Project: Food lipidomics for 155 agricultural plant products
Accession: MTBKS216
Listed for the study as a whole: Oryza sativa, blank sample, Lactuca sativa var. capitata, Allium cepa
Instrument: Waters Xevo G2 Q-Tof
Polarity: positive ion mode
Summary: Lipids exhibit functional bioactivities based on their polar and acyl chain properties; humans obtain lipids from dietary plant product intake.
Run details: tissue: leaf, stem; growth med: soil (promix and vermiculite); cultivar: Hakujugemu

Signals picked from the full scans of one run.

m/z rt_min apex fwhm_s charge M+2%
711.689 8.69 6.8e2 8 - -
888.818 8.69 5.9e2 13 - -
757.552 8.69 5.3e2 16 - -
712.678 8.70 6.2e2 6 1 -
904.829 8.70 5.5e2 11 - -
695.463 8.70 4.3e2 5 - -
715.445 8.71 7.8e2 3 - -
1016.889 8.71 5.3e2 9 1 -
151.116 8.71 4.0e2 5 - -
928.830 8.73 1.3e3 9 1 -
824.776 8.73 1.1e3 8 - -
930.845 8.73 6.1e2 5 - -
929.798 8.73 4.6e2 6 1 -
712.710 8.73 3.7e2 7 - -
889.819 8.73 3.6e2 6 - -
279.157 8.73 3.3e2 9 - -
137.106 8.74 5.4e2 6 - -
691.507 8.74 4.7e2 7 - -
710.747 8.74 3.5e2 3 - -
862.790 8.75 1.2e3 6 1 -
687.616 8.75 3.8e2 5 - -
716.513 8.75 3.8e2 7 - -
395.350 8.76 8.7e2 3 - -
718.540 8.76 3.6e2 14 - -
746.684 8.77 6.0e2 9 - -
158.153 8.77 3.5e2 4 - -
712.491 8.78 6.5e2 12 - -
796.760 8.78 4.7e2 4 1 -
780.561 8.78 4.3e2 2 - -
747.677 8.78 3.7e2 5 - -
537.445 8.78 6.0e2 3 - -
967.848 8.78 5.6e2 4 1 -
1006.867 8.78 4.5e2 3 - -
710.732 8.78 3.7e2 1 - -
852.798 8.78 1.0e3 4 - -
893.537 8.78 9.1e2 23 - -
890.806 8.78 3.6e2 2 - -
894.532 8.79 9.0e2 5 - -
710.469 8.79 7.1e2 4 - -
758.566 8.79 6.2e2 5 - -
872.551 8.79 6.1e2 2 - -
693.701 8.79 5.1e2 5 - -
691.633 8.79 7.2e2 1 - -
966.788 8.79 7.1e2 2 - -
838.797 8.79 5.2e2 2 - -
716.537 8.79 4.7e2 2 - -
938.844 8.79 4.3e2 1 - -
950.820 8.79 3.8e2 2 1 -
1021.894 8.79 3.7e2 1 - -
866.814 8.80 1.1e3 5 - -
714.512 8.80 1.1e3 13 - -
894.557 8.80 5.7e2 3 - -
207.159 8.80 4.9e2 2 - -
876.805 8.80 4.8e2 2 - -
716.522 8.80 4.6e2 3 - -
907.507 8.80 3.3e2 3 - -
183.149 8.80 9.6e2 5 - -
757.559 8.80 5.3e2 3 - -
1280.335 8.80 5.3e2 3 - -
994.849 8.80 4.8e2 3 - -
301.216 8.80 4.0e2 1 - -
1278.355 8.81 1.6e3 5 - -
1276.351 8.81 7.7e2 3 - -
710.481 8.81 9.4e2 2 - -
241.209 8.81 5.7e2 2 - -
151.123 8.81 5.6e2 5 - -
573.477 8.81 4.9e2 3 - -
866.803 8.82 1.2e3 2 - -
1277.357 8.82 9.9e2 2 - -
756.545 8.82 8.5e2 4 - -
1020.869 8.82 4.2e2 1 - -
392.290 8.82 6.2e2 2 - -
1007.859 8.82 6.1e2 5 - -
427.375 8.82 6.0e2 2 - -
718.642 8.82 3.3e2 1 - -
689.497 8.82 8.9e2 5 - -
864.799 8.82 6.8e2 4 - -
1006.809 8.82 5.1e2 2 - -
865.797 8.83 1.0e3 6 - -
1005.829 8.83 7.7e2 3 - -
994.880 8.83 5.2e2 5 - -
878.811 8.83 5.1e2 2 - -
780.550 8.83 4.6e2 2 - -
713.496 8.83 3.3e2 3 - -
170.130 8.83 1.4e3 10 - -
872.576 8.83 1.2e3 8 - -
966.830 8.83 9.2e2 4 - -
1279.349 8.83 9.2e2 4 - -
190.957 8.83 7.6e2 13 - -
888.786 8.83 7.4e2 2 - -
693.440 8.83 6.2e2 2 - -
301.211 8.83 5.9e2 4 - -
691.507 8.83 5.5e2 4 - -
688.505 8.84 1.0e3 2 - -
940.868 8.84 5.8e2 3 - -
839.788 8.84 3.5e2 1 - -
995.875 8.84 5.6e2 3 - -
921.835 8.85 6.4e2 3 - -
747.605 8.85 4.7e2 2 - -
167.035 8.85 4.4e2 5 - -
